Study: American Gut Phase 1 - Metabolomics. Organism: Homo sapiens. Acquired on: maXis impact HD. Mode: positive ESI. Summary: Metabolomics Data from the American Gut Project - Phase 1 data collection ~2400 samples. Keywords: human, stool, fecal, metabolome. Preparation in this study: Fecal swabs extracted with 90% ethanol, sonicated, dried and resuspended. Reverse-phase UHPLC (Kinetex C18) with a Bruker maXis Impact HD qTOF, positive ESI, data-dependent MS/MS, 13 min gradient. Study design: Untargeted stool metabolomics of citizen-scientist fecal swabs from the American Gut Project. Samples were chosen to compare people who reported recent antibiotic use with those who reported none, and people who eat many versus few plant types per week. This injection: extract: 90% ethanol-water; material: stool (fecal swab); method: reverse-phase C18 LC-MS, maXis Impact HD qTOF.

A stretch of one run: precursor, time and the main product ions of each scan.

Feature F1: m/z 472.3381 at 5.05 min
• (470.332,7)
• (454.308,5)
• (453.308,12)
• (172.142,11)
• (171.138,100)
• (133.087,4)

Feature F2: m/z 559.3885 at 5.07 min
• (559.388,13)
• (542.362,7)
• (541.359,25)
• (172.142,10)
• (171.138,100)
• (133.087,5)
• (89.060,5)

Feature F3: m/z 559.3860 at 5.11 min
• (559.390,12)
• (542.360,8)
• (541.359,24)
• (303.221,3)
• (177.114,5)
• (172.143,11)
• (171.139,100)
• (133.086,8)
• (89.059,6)

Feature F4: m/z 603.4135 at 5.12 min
• (603.412,22)
• (586.383,6)
• (585.388,22)
• (175.139,3)
• (172.141,13)
• (171.139,100)
• (89.060,9)

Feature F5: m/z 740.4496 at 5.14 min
• (740.449,100)
• (596.338,2)
• (595.334,3)
• (172.141,2)
• (171.138,3)
• (140.074,2)

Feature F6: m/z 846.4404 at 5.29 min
• (799.422,6)
• (438.210,7)
• (437.193,62)
• (434.234,5)
• (433.239,23)
• (432.241,40)
• (417.217,11)
• (416.215,20)
• (415.214,100)
• (289.173,4)
• (282.141,6)
• (281.136,18)
• (157.085,5)
• (135.082,20)
• (133.066,6)
• (120.085,5)
• (119.086,69)
• (103.043,6)

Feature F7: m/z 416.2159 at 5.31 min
• (413.197,5)
• (399.328,8)
• (391.148,6)
• (373.278,5)
• (363.310,4)
• (357.144,4)
• (355.256,4)
• (255.207,3)
• (235.158,3)
• (175.158,3)
• (143.088,3)
• (141.096,3)
• (135.079,11)
• (120.089,20)
• (119.086,100)
• (107.085,4)
• (104.048,3)
• (103.049,4)

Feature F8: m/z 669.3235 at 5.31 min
• (669.314,15)
• (667.217,10)
• (664.020,10)
• (653.206,9)
• (555.308,10)
• (453.079,11)
• (449.279,12)
• (441.078,11)
• (406.101,12)
• (360.153,10)
• (358.138,9)
• (357.147,100)
• (346.013,9)
• (343.125,13)
• (250.724,9)
• (153.063,10)
• (121.107,10)
• (111.071,9)

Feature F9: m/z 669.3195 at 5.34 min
• (669.311,8)
• (649.008,6)
• (622.028,6)
• (514.291,8)
• (513.236,6)
• (453.176,4)
• (413.236,6)
• (411.172,4)
• (375.156,5)
• (360.000,5)
• (359.160,14)
• (358.148,32)
• (357.146,100)
• (343.149,11)
• (337.205,6)
• (245.193,5)
• (144.064,7)
• (89.057,5)

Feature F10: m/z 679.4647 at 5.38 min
• (679.458,100)
• (637.369,4)
• (558.162,3)
• (553.380,4)
• (540.314,3)
• (396.199,4)
• (371.163,7)
• (365.193,3)
• (357.146,5)
• (345.123,4)
• (335.157,6)
• (239.070,5)
• (233.099,5)
• (227.113,3)
• (198.995,4)
• (177.023,4)
• (157.106,4)
• (133.088,3)

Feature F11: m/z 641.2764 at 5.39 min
• (641.283,100)
• (639.299,73)
• (637.856,10)
• (630.077,7)
• (582.263,8)
• (581.249,16)
• (580.277,7)
• (579.281,12)
• (521.225,10)
• (519.261,9)
• (329.271,6)
• (221.137,8)
• (199.151,20)
• (199.105,6)
• (185.059,7)
• (144.076,7)
• (131.083,8)
• (85.055,6)

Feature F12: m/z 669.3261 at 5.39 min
• (666.413,7)
• (507.261,8)
• (493.957,7)
• (397.252,9)
• (387.158,8)
• (375.165,8)
• (369.152,7)
• (359.161,13)
• (358.152,35)
• (357.149,100)
• (357.115,16)
• (336.122,6)
• (325.658,6)
• (225.187,6)
• (177.163,9)
• (177.112,8)
• (133.085,10)
• (89.062,15)

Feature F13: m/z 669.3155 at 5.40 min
• (669.306,16)
• (666.419,12)
• (665.421,5)
• (570.333,5)
• (549.285,5)
• (475.310,6)
• (371.195,5)
• (358.287,5)
• (358.152,25)
• (357.197,7)
• (357.148,100)
• (357.109,7)
• (327.198,5)
• (321.151,5)
• (221.143,6)
• (159.102,4)
• (151.105,9)
• (134.084,6)

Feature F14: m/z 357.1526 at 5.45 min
• (357.148,100)
• (355.259,5)
• (341.261,9)
• (323.242,5)
• (247.171,5)
• (239.298,6)
• (239.183,5)
• (207.087,6)
• (207.008,7)
• (177.160,6)
• (159.048,6)
• (153.131,8)
• (146.973,5)
• (145.107,7)
• (137.130,7)
• (92.057,8)
• (83.087,8)
• (81.072,6)

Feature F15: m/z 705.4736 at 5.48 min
• (511.282,8)
• (416.278,8)
• (415.291,8)
• (375.283,7)
• (371.159,8)
• (358.284,39)
• (357.279,100)
• (357.151,15)
• (339.265,12)
• (257.220,7)
• (235.165,9)
• (215.176,15)
• (207.146,10)
• (201.165,7)
• (181.119,7)
• (175.150,7)
• (171.118,8)
• (131.086,7)

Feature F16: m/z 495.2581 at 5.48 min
• (495.254,100)
• (477.275,9)
• (437.205,12)
• (435.239,20)
• (415.231,13)
• (375.204,9)
• (357.282,12)
• (355.204,11)
• (315.192,9)
• (247.144,11)
• (235.171,9)
• (199.769,12)
• (171.105,8)
• (163.113,9)
• (159.119,10)
• (124.078,9)
• (120.082,10)
• (97.106,8)

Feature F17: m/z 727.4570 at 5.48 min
• (725.332,11)
• (703.303,5)
• (667.292,5)
• (605.294,4)
• (504.030,6)
• (433.290,7)
• (425.218,5)
• (417.280,8)
• (416.284,34)
• (415.282,100)
• (413.260,19)
• (411.321,5)
• (336.196,4)
• (169.103,9)
• (163.017,5)
• (157.104,5)
• (148.068,4)
• (133.086,6)

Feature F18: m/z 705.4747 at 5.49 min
• (670.889,7)
• (375.284,10)
• (373.274,30)
• (371.164,7)
• (358.278,11)
• (357.279,100)
• (356.265,11)
• (355.264,55)
• (337.254,16)
• (262.182,8)
• (221.152,8)
• (217.197,7)
• (215.185,7)
• (195.146,9)
• (189.161,8)
• (175.073,8)
• (149.133,6)
• (121.101,6)

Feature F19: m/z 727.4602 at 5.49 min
• (725.330,9)
• (724.402,9)
• (724.312,14)
• (667.285,15)
• (665.307,8)
• (487.223,9)
• (433.286,9)
• (427.203,9)
• (416.281,37)
• (415.283,89)
• (414.273,38)
• (413.267,100)
• (411.203,9)
• (357.293,8)
• (357.146,8)
• (178.817,8)
• (163.826,14)
• (89.056,9)

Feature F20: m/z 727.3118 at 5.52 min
• (727.321,100)
• (725.340,41)
• (723.897,9)
• (668.299,13)
• (667.308,16)
• (665.282,12)
• (607.272,11)
• (545.220,9)
• (428.230,9)
• (414.260,15)
• (413.264,64)
• (368.195,9)
• (285.186,10)
• (226.166,10)
• (225.170,12)
• (133.087,8)
• (117.070,8)
• (93.075,9)

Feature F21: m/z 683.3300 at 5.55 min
• (683.330,20)
• (681.404,10)
• (674.402,9)
• (650.462,10)
• (504.285,13)
• (503.262,9)
• (372.163,12)
• (371.227,13)
• (371.164,94)
• (358.149,16)
• (357.150,100)
• (351.194,8)
• (335.164,15)
• (269.194,9)
• (232.071,12)
• (230.028,9)
• (133.085,14)
• (95.084,10)

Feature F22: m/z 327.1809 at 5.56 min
• (327.181,100)
• (267.260,4)
• (249.173,4)
• (200.047,7)
• (199.044,10)
• (185.026,5)
• (173.984,6)
• (171.009,4)
• (157.101,5)
• (152.938,6)
• (143.990,4)
• (131.085,9)
• (121.091,4)
• (96.016,4)
• (95.017,4)
• (91.053,8)
• (86.107,4)
• (84.091,5)

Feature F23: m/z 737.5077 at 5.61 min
• (737.498,100)
• (734.375,7)
• (649.314,6)
• (538.804,6)
• (535.235,7)
• (499.271,6)
• (454.289,6)
• (451.250,6)
• (371.164,8)
• (368.268,9)
• (365.223,6)
• (357.214,12)
• (275.134,6)
• (185.095,8)
• (172.141,6)
• (161.096,6)
• (159.090,6)
• (101.084,7)

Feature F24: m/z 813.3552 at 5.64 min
• (813.355,100)
• (811.376,39)
• (810.329,16)
• (753.332,22)
• (751.361,11)
• (725.569,10)
• (693.320,16)
• (578.280,11)
• (446.297,9)
• (393.221,12)
• (372.162,8)
• (311.204,9)
• (271.143,10)
• (251.182,18)
• (243.138,11)
• (209.132,8)
• (165.073,8)
• (157.103,16)

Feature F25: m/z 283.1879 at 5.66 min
• (283.190,100)
• (234.095,11)
• (223.104,7)
• (222.185,9)
• (209.186,7)
• (163.151,7)
• (152.117,7)
• (152.060,8)
• (134.109,9)
• (121.102,6)
• (89.056,16)
• (81.071,10)

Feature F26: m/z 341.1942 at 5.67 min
• (341.194,100)
• (339.250,12)
• (325.193,3)
• (323.244,7)
• (323.105,4)
• (317.948,3)
• (299.120,4)
• (297.180,3)
• (281.168,3)
• (261.153,4)
• (205.165,4)
• (183.082,2)
• (179.051,3)
• (177.001,3)
• (172.146,3)
• (135.084,3)
• (133.103,3)
• (117.066,3)

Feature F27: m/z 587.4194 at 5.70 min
• (587.419,13)
• (570.395,5)
• (569.391,17)
• (200.174,14)
• (199.170,100)
• (177.114,3)
• (133.087,5)
• (89.060,4)

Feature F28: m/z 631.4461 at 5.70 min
• (631.443,19)
• (614.417,5)
• (613.416,11)
• (200.174,12)
• (199.170,100)
• (133.087,5)
• (89.060,5)

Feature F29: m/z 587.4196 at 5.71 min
• (587.419,20)
• (570.396,8)
• (569.390,26)
• (200.173,13)
• (199.170,100)
• (133.087,6)
• (89.060,5)

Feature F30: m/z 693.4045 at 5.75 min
• (693.407,100)
• (691.701,2)
• (691.476,5)
• (690.469,4)
• (636.404,2)
• (635.392,5)
• (553.785,2)
• (532.327,2)
• (407.190,2)
• (371.166,4)
• (349.186,5)
• (307.182,2)
• (282.192,2)
• (273.858,2)
• (201.176,2)
• (199.171,4)
• (153.031,2)
• (120.079,2)

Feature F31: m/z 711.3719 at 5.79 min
• (709.337,22)
• (709.207,11)
• (708.371,10)
• (708.035,10)
• (420.227,11)
• (386.188,17)
• (385.181,39)
• (373.156,13)
• (372.159,16)
• (371.167,100)
• (351.213,10)
• (350.170,11)
• (349.184,14)
• (339.248,10)
• (277.219,10)
• (237.165,14)
• (190.130,13)
• (175.132,10)

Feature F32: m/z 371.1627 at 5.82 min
• (371.161,100)
• (356.155,10)
• (328.192,7)
• (327.264,7)
• (314.104,8)
• (309.947,6)
• (303.182,7)
• (273.188,8)
• (268.038,9)
• (242.133,11)
• (231.087,7)
• (193.161,6)
• (190.167,8)
• (153.127,10)
• (125.044,12)
• (125.019,7)
• (121.099,10)
• (97.101,8)

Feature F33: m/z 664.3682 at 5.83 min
• (609.292,11)
• (589.320,11)
• (588.309,10)
• (587.306,45)
• (556.806,10)
• (528.272,10)
• (487.275,13)
• (347.222,14)
• (345.240,10)
• (328.219,10)
• (309.183,14)
• (287.201,19)
• (228.181,15)
• (227.180,100)
• (171.115,22)
• (159.120,11)
• (157.102,13)
• (135.083,16)

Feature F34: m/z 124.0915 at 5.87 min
• (97.928,100)

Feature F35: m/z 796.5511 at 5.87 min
• (796.547,100)
• (794.387,7)
• (793.487,11)
• (792.634,5)
• (792.468,5)
• (699.422,5)
• (655.579,4)
• (629.986,5)
• (625.370,7)
• (540.582,6)
• (515.863,6)
• (485.985,5)
• (371.165,5)
• (340.308,4)
• (316.708,8)
• (227.207,4)
• (155.108,4)
• (89.061,5)

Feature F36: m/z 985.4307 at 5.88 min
• (985.430,100)
• (983.439,21)
• (926.425,10)
• (895.448,11)
• (808.511,12)
• (659.985,9)
• (659.359,14)
• (565.272,9)
• (481.351,15)
• (477.261,12)
• (423.257,15)
• (386.186,12)
• (355.001,11)
• (347.136,10)
• (233.129,11)
• (166.079,11)
• (145.103,15)
• (122.067,10)

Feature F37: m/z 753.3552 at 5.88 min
• (751.416,40)
• (751.357,74)
• (750.384,81)
• (746.408,70)
• (695.323,100)
• (694.349,39)
• (693.349,99)
• (633.329,76)
• (605.352,39)
• (585.665,41)
• (573.265,41)
• (546.744,39)
• (513.290,54)
• (455.267,51)
• (344.176,43)
• (197.131,52)
• (159.119,41)
• (141.090,44)

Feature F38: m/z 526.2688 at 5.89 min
• (526.273,100)
• (524.282,23)
• (523.281,54)
• (466.250,13)
• (465.246,95)
• (463.264,11)
• (411.158,8)
• (406.219,11)
• (405.224,47)
• (403.242,8)
• (346.212,8)
• (345.203,40)
• (343.220,8)
• (203.179,32)
• (199.169,10)
• (147.115,9)
• (133.101,9)
• (119.084,23)

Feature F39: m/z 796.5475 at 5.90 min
• (796.550,100)
• (794.451,6)
• (793.418,6)
• (793.343,5)
• (739.370,5)
• (737.385,7)
• (735.376,5)
• (664.298,7)
• (622.311,5)
• (613.256,5)
• (454.290,16)
• (435.243,5)
• (385.166,9)
• (328.211,6)
• (215.134,5)
• (213.076,6)
• (120.967,5)
• (83.048,5)

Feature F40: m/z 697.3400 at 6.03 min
• (697.345,100)
• (695.361,100)
• (694.441,17)
• (694.386,18)
• (637.313,30)
• (636.340,16)
• (636.284,15)
• (635.340,25)
• (577.288,17)
• (575.315,26)
• (518.308,13)
• (354.079,12)
• (243.011,13)
• (185.127,11)
• (178.117,11)
• (169.101,12)
• (133.087,17)
• (131.089,12)

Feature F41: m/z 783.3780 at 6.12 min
• (783.379,100)
• (781.408,63)
• (780.392,15)
• (779.516,9)
• (779.393,12)
• (724.365,14)
• (723.363,16)
• (721.375,19)
• (663.331,12)
• (483.261,9)
• (423.261,12)
• (385.190,9)
• (377.242,9)
• (354.856,9)
• (187.152,10)
• (180.068,9)
• (133.086,9)
• (129.071,14)

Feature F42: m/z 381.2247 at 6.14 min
• (381.227,100)
• (379.222,7)
• (360.933,4)
• (360.218,4)
• (359.227,8)
• (342.247,4)
• (341.220,9)
• (338.700,6)
• (322.194,4)
• (322.075,4)
• (321.201,29)
• (282.104,3)
• (261.169,5)
• (179.111,4)
• (171.009,4)
• (151.025,4)
• (133.973,3)
• (98.984,3)

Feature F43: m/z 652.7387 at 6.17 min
• (651.084,86)
• (650.743,73)
• (645.396,54)
• (613.335,51)
• (591.323,39)
• (307.858,35)
• (243.153,44)
• (221.140,45)
• (210.118,43)
• (183.161,36)
• (177.112,100)
• (166.090,36)
• (147.084,42)
• (133.085,49)
• (121.065,67)
• (89.060,86)
• (87.045,67)
• (85.102,56)

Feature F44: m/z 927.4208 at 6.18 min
• (927.427,100)
• (925.551,44)
• (925.437,36)
• (924.079,18)
• (923.621,15)
• (923.577,14)
• (867.402,25)
• (687.336,12)
• (652.587,12)
• (627.313,15)
• (425.272,11)
• (363.681,13)
• (346.303,10)
• (305.229,19)
• (211.140,12)
• (207.099,11)
• (162.994,10)
• (80.058,12)

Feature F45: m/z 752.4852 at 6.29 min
• (752.485,100)
• (749.956,3)
• (749.449,3)
• (551.304,3)
• (228.207,2)
• (227.202,2)

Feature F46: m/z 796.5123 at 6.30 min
• (796.511,100)
• (794.477,2)
• (793.982,3)
• (793.478,3)
• (792.560,3)
• (595.330,3)
• (228.204,2)
• (227.201,3)

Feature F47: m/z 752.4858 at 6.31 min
• (752.485,100)
• (750.951,2)
• (750.448,2)
• (749.955,3)
• (749.543,1)
• (749.451,3)
• (551.304,3)
• (227.202,2)
• (133.087,2)

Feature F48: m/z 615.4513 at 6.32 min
• (615.452,22)
• (598.425,7)
• (597.422,19)
• (228.205,15)
• (227.201,100)
• (133.086,5)
• (89.060,5)

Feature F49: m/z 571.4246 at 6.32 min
• (571.424,10)
• (554.400,5)
• (553.395,17)
• (228.204,16)
• (227.201,100)
• (133.086,4)
• (89.060,4)

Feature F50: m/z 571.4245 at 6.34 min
• (571.425,9)
• (554.399,5)
• (553.395,17)
• (228.205,16)
• (227.201,100)
• (133.086,5)
• (89.060,4)

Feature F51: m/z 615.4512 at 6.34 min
• (615.450,14)
• (598.425,4)
• (597.420,13)
• (228.204,17)
• (227.201,100)
• (133.086,5)
• (89.060,4)

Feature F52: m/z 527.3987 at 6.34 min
• (527.400,5)
• (510.372,5)
• (509.368,16)
• (228.205,15)
• (227.201,100)
• (133.087,4)

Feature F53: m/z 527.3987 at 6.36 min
• (527.398,6)
• (510.373,5)
• (509.368,17)
• (228.204,16)
• (227.201,100)
• (133.086,4)

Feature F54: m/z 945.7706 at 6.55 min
• (646.510,7)
• (645.505,19)
• (346.241,19)
• (345.239,100)

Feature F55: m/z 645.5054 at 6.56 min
• (643.917,8)
• (643.406,18)
• (642.383,6)
• (583.327,8)
• (483.305,5)
• (451.236,5)
• (347.241,5)
• (346.242,24)
• (345.240,100)
• (284.248,5)
• (209.140,5)
• (163.150,8)
• (163.115,5)
• (144.074,5)
• (133.087,13)
• (117.071,5)
• (109.102,6)
• (89.059,7)

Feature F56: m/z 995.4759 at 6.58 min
• (995.485,100)
• (993.566,10)
• (991.568,8)
• (938.463,9)
• (936.472,12)
• (935.466,16)
• (875.430,8)
• (816.419,9)
• (815.418,9)
• (696.377,7)
• (695.381,13)
• (627.344,7)
• (455.292,9)
• (206.086,8)
• (199.138,9)
• (169.108,10)
• (151.946,8)
• (86.097,8)

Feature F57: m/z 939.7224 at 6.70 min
• (642.477,10)
• (641.473,28)
• (344.225,23)
• (343.222,100)

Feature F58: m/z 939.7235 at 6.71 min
• (937.486,12)
• (642.481,7)
• (641.476,22)
• (344.226,18)
• (343.222,100)

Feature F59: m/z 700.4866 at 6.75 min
• (700.490,67)
• (698.380,25)
• (697.380,21)
• (647.293,7)
• (577.663,6)
• (538.823,6)
• (405.243,6)
• (387.195,6)
• (341.265,7)
• (228.203,18)
• (227.200,100)
• (221.141,6)
• (134.094,6)
• (133.094,9)
• (127.077,6)
• (121.098,8)
• (99.078,6)
• (89.061,15)

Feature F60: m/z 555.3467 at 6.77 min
• (555.346,40)
• (553.335,8)
• (552.868,3)
• (509.373,5)
• (256.240,4)
• (255.231,18)
• (228.201,11)
• (227.201,100)
• (159.114,3)
• (121.066,5)
• (89.061,4)

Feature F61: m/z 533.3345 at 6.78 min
• (533.329,100)
• (531.380,59)
• (530.848,9)
• (530.302,5)
• (355.221,4)
• (257.238,9)
• (256.236,11)
• (255.231,56)
• (245.227,4)
• (232.131,5)
• (227.201,26)
• (188.109,5)
• (178.116,5)
• (177.111,6)
• (166.093,4)
• (146.093,4)
• (128.065,4)
• (89.058,4)

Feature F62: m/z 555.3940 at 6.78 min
• (553.336,10)
• (497.328,3)
• (256.235,4)
• (255.233,10)
• (228.206,17)
• (227.201,100)
• (133.088,3)
• (119.086,3)

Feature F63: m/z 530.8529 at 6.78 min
• (530.854,18)
• (529.298,63)
• (522.322,7)
• (494.379,5)
• (475.213,5)
• (375.121,5)
• (360.139,6)
• (315.218,4)
• (256.234,28)
• (255.233,100)
• (232.132,6)
• (227.102,5)
• (211.209,6)
• (146.090,4)
• (133.089,10)
• (117.090,5)
• (90.062,4)
• (89.060,5)

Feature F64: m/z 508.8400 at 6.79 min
• (507.293,18)
• (506.319,5)
• (500.827,3)
• (500.340,4)
• (276.159,4)
• (256.236,20)
• (255.232,100)
• (229.208,5)
• (228.199,8)
• (227.201,73)
• (210.115,3)
• (205.109,4)
• (188.104,5)
• (177.111,4)
• (133.085,18)
• (123.119,3)
• (115.079,4)
• (89.061,13)

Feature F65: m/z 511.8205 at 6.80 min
• (511.817,75)
• (509.839,6)
• (501.332,5)
• (422.465,4)
• (373.217,4)
• (327.197,4)
• (256.243,16)
• (255.233,78)
• (243.155,4)
• (232.130,3)
• (228.205,8)
• (227.202,100)
• (211.207,4)
• (210.117,8)
• (186.126,4)
• (177.107,5)
• (133.085,13)
• (89.057,4)

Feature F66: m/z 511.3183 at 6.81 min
• (511.318,90)
• (509.340,5)
• (508.845,4)
• (487.300,3)
• (395.222,4)
• (293.207,5)
• (291.216,3)
• (283.184,5)
• (256.234,9)
• (255.231,48)
• (228.204,19)
• (227.203,100)
• (227.163,4)
• (211.212,5)
• (157.105,3)
• (133.087,7)
• (117.090,8)
• (89.060,4)

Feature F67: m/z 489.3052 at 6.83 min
• (489.305,100)
• (487.359,26)
• (487.278,3)
• (486.283,2)
• (479.828,2)
• (478.315,2)
• (445.784,2)
• (276.163,2)
• (256.237,6)
• (255.232,50)
• (254.321,2)
• (233.224,4)
• (227.200,7)
• (212.205,2)
• (156.111,2)
• (116.109,2)
• (93.055,2)
• (89.060,4)

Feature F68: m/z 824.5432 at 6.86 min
• (824.543,100)
• (821.594,1)
• (820.588,2)
• (595.329,3)
• (257.240,1)
• (256.236,2)
• (255.230,3)

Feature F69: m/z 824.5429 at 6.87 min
• (824.543,100)
• (821.603,1)
• (820.587,2)
• (595.334,2)
• (256.236,3)
• (255.232,3)

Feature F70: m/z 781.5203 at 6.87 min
• (781.520,11)
• (779.514,100)

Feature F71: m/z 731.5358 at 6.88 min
• (731.537,30)
• (713.506,10)
• (256.237,21)
• (255.233,100)
• (133.087,9)
• (89.060,5)

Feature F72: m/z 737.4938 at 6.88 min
• (737.494,11)
• (735.488,100)

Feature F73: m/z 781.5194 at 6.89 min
• (781.520,10)
• (779.514,100)

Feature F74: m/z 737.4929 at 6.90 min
• (737.492,12)
• (735.487,100)
